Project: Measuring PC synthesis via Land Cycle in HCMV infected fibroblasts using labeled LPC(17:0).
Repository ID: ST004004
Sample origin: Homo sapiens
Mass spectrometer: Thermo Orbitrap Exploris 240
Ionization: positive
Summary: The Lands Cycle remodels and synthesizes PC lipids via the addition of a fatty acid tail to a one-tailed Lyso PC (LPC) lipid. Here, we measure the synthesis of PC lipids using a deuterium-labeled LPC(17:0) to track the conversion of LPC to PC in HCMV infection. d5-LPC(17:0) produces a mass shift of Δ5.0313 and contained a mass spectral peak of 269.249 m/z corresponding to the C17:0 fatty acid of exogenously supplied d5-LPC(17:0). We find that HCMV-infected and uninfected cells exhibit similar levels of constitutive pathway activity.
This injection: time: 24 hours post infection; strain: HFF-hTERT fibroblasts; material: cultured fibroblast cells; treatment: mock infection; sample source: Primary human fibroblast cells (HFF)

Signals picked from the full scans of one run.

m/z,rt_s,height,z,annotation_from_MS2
897.5462,411,1.9e6,1,
776.5804,411,9.9e5,1,
530.4414,411,7.9e6,1,
614.5353,411,5.4e6,1,
447.3468,411,3.5e6,1,
724.5731,411,2.7e6,-,
740.5201,411,1.4e6,-,
535.3968,411,1.4e6,-,
767.5609,411,1.0e6,-,
548.4670,412,2.0e6,1,
370.3033,412,1.0e6,-,
469.3286,412,8.3e5,-,
762.5281,413,2.4e6,1,C40H76NO10P [M+H]+
702.5070,414,2.0e6,-,C38H73NO8P+
784.5096,414,8.4e5,1,
706.5380,415,5.2e7,-,C38H76NO8P [M+H]+
780.5533,415,3.0e6,1,
709.5477,415,1.1e6,-,
711.5695,416,3.2e6,1,
728.5210,416,2.4e6,1,
492.4774,416,2.3e6,1,
744.5535,417,4.6e7,1,
707.5414,417,2.3e7,1,
729.5915,417,2.2e6,1,C41H82N2O6P+
766.5352,417,2.2e6,-,C41H78NNaO8P+
894.6059,417,1.5e6,1,
749.5834,418,7.6e6,-,
768.5549,418,1.9e6,-,
586.5040,419,1.2e7,1,C34H64O6 [M+NH4]+
670.5979,419,7.7e6,1,
591.4593,419,2.2e6,1,
702.5877,419,1.4e6,-,
656.5826,419,1.3e6,1,
756.5537,420,1.0e7,1,
397.3313,420,3.3e6,1,C24H45O4+
425.3626,420,3.0e6,1,C26H49O4+
628.5508,420,1.2e6,-,
712.4882,420,9.4e5,1,
705.5905,421,3.8e7,1,C39H82N2O6P+
690.5068,421,4.0e6,1,
727.5725,421,3.8e6,1,
822.5247,421,8.9e5,1,
739.5683,422,1.9e6,1,
717.5904,423,4.6e7,1,C40H81N2O6P [M+H]+
911.5620,423,2.8e6,1,C47H85NaO13P+
720.5985,423,9.5e5,-,
754.5355,424,7.4e6,1,
518.4929,424,2.8e6,1,C34H64NO2+
696.5766,424,1.4e6,1,C41H78NO7+
887.5611,424,1.2e6,1,C45H85O13P [M+Na]+
732.5534,425,2.4e8,1,
737.5850,425,1.4e7,1,
906.6063,425,1.3e7,1,
882.6062,425,5.4e6,1,
714.5880,425,4.6e6,1,
889.5797,425,3.9e6,1,
629.5501,425,3.7e6,1,
605.5500,425,2.7e6,1,C39H73O4+
865.5796,425,1.9e6,1,C45H85O13P [M+H]+
788.5440,426,1.9e6,1,
1237.8138,426,1.7e6,-,
781.5776,426,1.7e6,-,
738.5045,427,2.3e6,-,C39H74NNaO8P+
512.5035,427,1.1e6,1,Cer 32:0;O2; C32H65NO3 [M+H]+
369.3515,427,8.3e5,-,
764.5221,427,7.0e6,1,C43H75NO8P+
752.5222,427,4.3e6,1,C42H75NO8P+
776.5444,427,4.0e6,1,
1238.8177,427,1.2e6,1,
716.5225,428,2.4e7,1,C39H75NO8P+
806.5692,428,8.6e6,1,C46H80NO8P [M+H]+
836.5434,428,1.2e6,-,
838.5592,428,9.5e5,1,
678.5067,428,9.3e5,-,C36H73NO8P+
575.5033,428,8.8e5,-,
770.5693,429,1.2e7,1,
799.6005,429,9.0e6,1,
794.5691,429,4.6e6,1,
376.2120,429,1.0e6,-,
932.6217,429,9.5e5,1,
720.5538,429,4.4e7,1,C39H79NO8P+
725.5851,429,2.6e7,1,
760.5757,429,2.5e7,1,
763.6004,429,2.3e7,1,
1263.8296,429,9.6e6,1,
740.5224,429,8.8e6,1,C41H75NO8P+
722.5124,429,5.4e6,1,C41H73NO7P+
536.5036,429,1.8e6,-,
1285.8113,429,1.8e6,1,
814.5592,429,1.7e6,1,
788.6033,429,1.2e6,-,
739.5072,429,1.1e6,-,
920.6214,431,1.5e6,1,PI 39:3; C48H87O13P [M+NH4]+
506.4930,432,1.3e6,1,C33H65NO3 [M+H-H2O]+
848.5395,432,9.2e5,-,
804.5507,432,9.2e5,-,
782.5694,432,2.0e7,1,
780.5512,432,7.6e6,1,C42H80NO8P [M+Na]+
909.6252,432,9.7e5,1,
758.5691,433,2.0e8,1,
765.6070,433,3.1e6,1,
790.5357,433,3.2e6,1,
690.5432,433,1.8e6,1,
832.5847,434,3.9e6,1,C48H82NO8P [M+H]+
741.5876,434,3.2e6,1,C40H83N2O6P [M+Na]+
716.6036,434,3.2e6,1,
719.6061,435,5.0e7,1,C40H84N2O6P+
704.5225,435,1.6e7,1,
775.5980,435,5.6e6,-,
726.5047,435,2.7e6,1,
709.5535,435,1.8e6,1,
788.5195,435,1.5e6,1,
768.5508,436,1.1e7,1,C41H80NNaO8P+
766.5379,436,9.3e6,1,C43H77NO8P+
503.1074,436,8.4e6,1,
813.6164,436,1.9e6,-,
1493.1340,436,1.2e6,-,
281.0511,436,1.0e6,-,
830.5668,436,8.5e5,1,
746.5692,437,3.0e8,1,
751.6005,437,1.3e8,1,
536.1651,437,5.0e7,1,
808.5849,437,1.9e7,1,
731.6061,437,1.5e7,1,C41H84N2O6P+
790.5593,437,6.0e6,1,
519.1386,437,5.3e6,1,
742.5379,437,4.1e6,-,C39H78NNaO8P+
692.5588,437,3.0e6,1,
299.0616,437,2.6e6,-,
415.0368,437,1.3e6,-,
750.5945,438,5.9e6,-,
674.5119,438,1.1e6,-,
728.6031,439,1.0e6,-,
753.6073,440,1.4e7,1,
733.6123,440,1.7e6,-,
812.5429,440,1.3e6,1,
814.6198,440,1.0e6,-,
784.5849,440,3.8e7,1,
730.5382,441,2.0e7,1,C40H77NO8P+
752.5216,441,3.1e6,1,C40H76NNaO8P+
778.5380,441,5.3e6,1,C44H77NO8P+
792.5563,441,1.6e6,1,
600.5194,441,1.3e6,1,
800.5196,441,9.7e5,-,
692.5227,441,8.3e5,1,
642.5665,442,1.0e7,1,
563.4281,442,2.5e6,1,
628.5510,442,2.4e6,1,
397.3313,443,9.1e6,1,C24H45O4+
369.2999,443,3.7e6,1,C22H41O4+
795.5702,443,2.8e6,-,
558.4726,443,1.9e7,1,
748.5287,443,1.2e7,1,
820.5848,443,3.1e6,1,
770.5099,443,1.9e6,1,
772.5848,444,1.7e8,1,C43H83NO8P+
734.5694,444,1.1e8,1,
739.6008,444,1.9e7,1,
754.5380,444,1.5e7,1,C42H77NO8P+
825.6162,444,1.2e7,1,
716.5588,444,4.1e6,1,PC O-32:2; C40H78NO7P [M+H]+
794.6258,444,1.9e6,1,
835.6039,444,1.7e6,-,
614.5354,444,1.2e6,-,
794.5669,444,5.5e6,-,
776.5190,444,1.8e6,-,
736.5281,444,1.1e6,1,
796.5850,445,1.7e7,-,
639.6398,446,2.7e6,1,
757.6218,446,9.0e5,-,
801.6161,446,5.0e7,1,
520.5086,446,2.7e7,1,C34H66NO2+
538.5192,446,1.3e7,1,Cer 34:1;O2; C34H67NO3 [M+H]+
560.5010,446,3.4e6,1,
746.5116,446,3.0e6,1,C41H74NNaO7P+
724.5276,447,2.3e7,1,C41H75NO7P+
797.5882,447,9.6e6,-,
721.6453,447,1.7e6,1,
502.4979,447,1.1e6,1,
1320.0806,447,8.3e5,-,
777.6161,447,5.6e7,1,
742.5385,447,4.3e6,1,C41H77NO8P+
1495.1501,447,1.7e6,-,
742.5746,447,1.1e6,1,
1519.1482,447,1.1e6,-,
824.6059,447,1.0e6,-,
1485.1034,447,9.2e5,-,
789.6161,448,4.3e7,1,
723.5696,448,1.3e7,1,
718.5741,448,1.2e7,1,
733.6215,448,1.0e7,1,C41H85N2O6P [M+H]+
774.5442,448,7.3e6,-,C45H77NO7P+
763.6275,448,2.5e6,-,
1436.0697,448,1.9e6,-,
776.5472,448,1.8e6,-,
1538.1980,448,1.6e6,1,
704.5585,448,1.3e6,-,
1132.7704,448,1.3e6,1,
1490.1235,448,1.1e6,1,
1562.1972,448,1.0e6,-,
1441.1003,448,1.0e6,-,
1499.1766,448,9.1e5,1,
718.5381,449,6.1e7,1,
663.4537,449,7.1e6,-,
783.5704,449,6.8e6,-,
1478.1139,449,3.2e6,1,
1533.1685,449,1.8e6,-,
764.5730,449,1.8e6,-,
1500.0985,449,1.6e6,1,
700.5272,449,1.5e6,-,
1523.1736,449,1.3e6,1,
767.5773,449,1.3e6,-,
1483.1471,449,3.2e6,1,
822.6010,449,2.6e6,-,
680.4802,449,2.3e6,1,
1550.1977,449,1.3e6,-,
730.6196,449,1.0e6,-,
722.5626,449,8.3e5,-,
1525.1936,450,8.7e6,1,
740.5209,450,4.1e6,1,
780.5529,450,3.6e6,-,
775.5468,450,3.0e6,-,
712.5283,450,2.4e6,1,C40H75NO7P+
1507.1476,450,2.2e6,1,
577.5184,450,1.7e6,1,
1437.0724,450,1.3e6,1,
1511.1790,450,9.4e5,1,
760.5849,450,8.0e8,1,
765.6159,450,4.5e8,1,
764.6104,450,1.8e7,-,
1520.1618,450,7.3e6,1,
827.6318,450,5.1e6,1,
664.4567,450,4.0e6,1,
1530.2235,450,3.6e6,1,
745.5932,450,2.9e6,-,
1537.1942,450,1.8e6,-,
1532.1595,450,1.5e6,-,
1494.1457,450,1.2e6,-,
774.0918,450,1.2e6,-,
782.5667,451,1.5e7,-,C42H82NNaO8P+
823.6016,451,2.0e6,-,
772.0771,451,9.7e5,-,
1265.8452,452,3.7e6,1,
706.5741,452,1.9e6,1,
1549.1921,452,1.3e6,-,
1510.1173,452,1.1e6,1,
1516.1554,452,1.0e6,-,
1542.1449,452,9.5e5,-,
750.5431,452,1.6e7,1,C43H77NO7P+
744.5894,452,4.7e6,-,
688.5270,452,3.5e6,1,C38H74NO7P [M+H]+
745.6205,452,2.7e6,1,
1337.8675,452,1.4e6,1,
565.5662,452,1.3e6,-,
793.5933,452,1.3e6,-,
768.5896,453,3.8e6,1,
1267.8527,453,1.2e6,-,
1120.7723,453,9.3e5,-,
1504.1305,454,2.1e6,1,
785.0839,454,1.1e6,-,
744.5539,455,4.5e7,1,
1546.1781,455,2.1e6,1,
792.5901,455,1.8e6,-,
1488.1001,455,1.4e6,1,
1509.1640,455,1.4e6,1,
1526.1186,455,9.7e5,-,
792.5539,455,5.1e6,1,C45H79NO8P+
766.5391,455,4.1e6,1,
1551.2091,455,1.6e6,1,
1530.1486,455,1.6e6,1,
818.6057,455,1.3e6,1,
603.5346,455,1.1e6,-,
1554.1453,455,8.7e5,-,
706.5382,456,2.7e6,1,
540.5347,457,6.1e6,1,
1572.1945,457,1.2e6,1,
786.6004,458,3.4e8,1,
730.5743,458,3.3e6,1,
776.5596,458,1.4e6,1,
1512.0997,458,1.0e6,1,
798.0921,458,8.5e5,-,
748.5851,458,8.4e7,1,C41H83NO8P+
753.6165,458,5.0e7,1,
768.5538,458,2.6e7,1,C43H78NO8P [M+H]+
811.6038,458,1.2e7,-,
808.5825,458,1.1e7,1,
762.5456,458,8.4e6,1,
794.6055,458,6.2e6,1,
834.6005,458,4.0e6,1,
733.5933,458,2.8e6,-,
790.5338,458,2.4e6,1,C43H78NNaO8P+
714.5431,458,1.9e6,1,C40H77NO7P+
816.6355,458,1.2e6,-,
1555.1483,458,1.1e6,1,
1552.1318,458,1.0e6,-,
1535.1793,458,9.3e5,-,
784.5254,459,1.5e6,1,
810.6005,461,2.1e7,-,C46H85NO8P+
815.6318,461,2.2e6,-,
832.5832,461,9.4e5,-,
791.6317,461,1.8e7,1,
738.5435,461,6.6e6,1,
732.5897,461,6.4e6,-,
756.5539,461,5.6e6,1,
534.5241,461,4.1e6,1,C35H68NO2+
552.5347,461,2.1e6,1,Cer 35:1;O2; C35H69NO3 [M+H]+
782.6054,462,1.2e6,1,
737.5853,463,1.1e7,1,
591.5345,463,1.1e6,-,
1464.0999,463,1.0e6,1,
1130.7538,463,9.7e5,-,
732.5538,463,4.9e7,1,
803.6318,463,3.6e7,1,
798.6005,463,1.5e7,1,C45H84NO8P [M+H]+
764.6400,463,9.5e6,1,
718.5744,463,7.3e6,1,C40H81NO7P+
754.5361,463,5.5e6,1,
794.5691,463,3.6e6,1,
825.6173,463,3.2e6,-,
747.6367,463,2.7e6,-,C42H87N2O6P [M+H]+
809.6534,463,1.7e6,1,
1511.1794,463,1.7e6,1,
1507.1549,463,1.2e6,-,
1565.2255,463,1.1e6,1,
756.5899,463,1.0e6,-,
1528.1296,463,9.0e5,1,
1108.7717,464,1.5e6,1,
1518.1470,464,8.3e5,1,
726.5433,464,8.3e6,1,
537.5351,464,3.9e6,1,
797.6526,464,1.7e6,1,
778.6257,465,1.4e7,-,
836.6160,465,4.5e6,1,
1553.2240,465,1.4e6,1,
1558.2555,465,1.2e6,1,
748.5275,465,1.2e6,-,
638.6549,465,9.0e5,-,
779.6317,466,3.5e8,1,
774.6007,466,2.5e8,1,
702.5432,466,1.7e7,1,C39H76NO7P [M+H]+
610.1840,466,1.0e7,1,
721.5933,466,3.8e6,1,
764.5587,466,3.7e6,1,C44H79NO7P+
820.6203,466,1.1e6,-,
1481.1693,466,8.8e5,1,
796.5825,466,8.7e6,-,
1134.7867,466,6.4e6,1,
1156.7685,466,3.5e6,1,
724.5254,466,2.1e6,1,C39H76NO7P [M+Na]+
758.6053,466,2.1e6,1,C43H84NO7P [M+H]+
619.4907,467,9.3e5,-,
614.5354,467,8.4e6,1,
453.3936,467,1.3e6,1,
720.5900,468,8.4e6,-,C40H83NO7P+
802.6195,468,7.1e6,-,
698.6294,468,5.6e6,1,
797.5862,468,4.2e6,-,
759.6363,468,3.5e6,1,C43H87N2O6P [M+H]+
824.6163,468,3.4e6,-,C47H86NO8P [M+H]+
766.5743,468,1.2e6,1,
684.6131,468,1.0e6,-,
745.5934,469,3.3e6,-,
812.6162,470,2.1e7,1,PC 38:3; C46H86NO8P [M+H]+
801.6165,470,1.7e7,-,
744.5903,470,8.0e6,-,
720.5539,470,2.8e6,1,
829.6473,470,2.0e6,1,
554.5506,471,6.6e6,1,
798.5417,471,1.1e6,1,
728.5590,472,5.4e6,1,
776.5611,472,4.1e6,1,
750.5407,472,1.5e6,1,
655.6705,472,8.8e5,-,
822.5981,473,1.2e6,1,C45H86NNaO8P+
800.6161,474,2.1e7,-,C45H86NO8P [M+H]+
397.3313,474,6.2e6,1,
628.5509,474,1.8e6,-,
586.5040,474,2.3e7,1,C34H64O6 [M+NH4]+
670.5979,474,1.4e7,1,
425.3625,474,6.9e6,1,
591.4593,474,4.2e6,1,
774.5402,474,2.3e6,1,
752.5591,475,8.4e6,1,C43H79NO7P+
656.5824,475,2.4e6,1,
767.6320,475,3.6e7,1,
746.6056,475,2.5e7,1,
770.5693,475,1.4e7,1,
770.6053,475,2.9e6,1,
817.6476,475,2.9e6,1,
369.2999,475,1.5e6,1,C22H41O4+
1361.8642,475,1.1e6,1,
762.6007,476,4.7e7,1,
746.5698,476,3.5e7,1,C41H81NO8P+
805.6475,476,1.4e7,1,
785.6527,476,6.5e6,1,C45H90N2O6P+
768.5515,476,5.7e6,1,
548.5400,476,3.6e6,1,C36H70NO2+
792.5508,476,2.4e6,1,
566.5505,476,1.6e6,1,Cer 36:1;O2; C36H71NO3 [M+H]+
796.6211,478,4.1e6,1,
